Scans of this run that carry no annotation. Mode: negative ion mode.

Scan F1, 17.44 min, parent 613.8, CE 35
455.5 20
468.1 100
522.0 64
550.2 68
551.6 15
565.9 25
568.1 30
581.8 91
595.9 83
605.0 75

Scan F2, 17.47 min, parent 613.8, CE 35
233.7 72
570.0 61
571.9 22
591.1 92
596.0 27
596.8 83
613.6 100

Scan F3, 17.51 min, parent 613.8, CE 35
526.9 21
567.8 6
569.9 7
570.8 16
577.9 30
584.3 11
587.0 16
589.4 100
590.6 29
595.6 70

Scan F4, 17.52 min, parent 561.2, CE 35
448.9 23
471.6 51
481.2 100
496.9 32
514.9 51
516.9 25
539.0 27
540.3 27
543.0 39
543.6 77

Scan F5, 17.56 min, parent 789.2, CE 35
677.9 10
684.4 15
732.1 16
760.1 27
765.5 100
780.7 13
789.6 11

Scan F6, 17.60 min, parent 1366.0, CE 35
680.9 47
1205.5 21
1225.2 100

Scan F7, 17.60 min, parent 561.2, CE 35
316.2 89
515.8 21
516.6 34
542.7 100
543.5 23
554.1 10

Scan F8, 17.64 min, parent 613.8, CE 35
541.2 18
568.8 100
570.6 48
571.6 31
588.5 18
595.4 54
596.1 26
605.2 80

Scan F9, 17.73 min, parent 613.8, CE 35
523.7 26
541.9 35
544.8 31
590.3 100
595.7 64

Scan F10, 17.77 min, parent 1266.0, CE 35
1006.2 8
1106.0 100
1194.9 14

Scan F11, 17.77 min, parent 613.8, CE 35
305.7 31
468.2 34
483.8 21
509.9 13
523.8 15
574.8 15
581.9 36
590.7 100
595.8 30
598.5 18

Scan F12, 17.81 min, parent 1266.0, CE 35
743.9 4
1006.1 15
1106.0 100

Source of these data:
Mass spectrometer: LTQ-FT (Thermo Fisher Scientific)
Sample: a blank or control run
Study: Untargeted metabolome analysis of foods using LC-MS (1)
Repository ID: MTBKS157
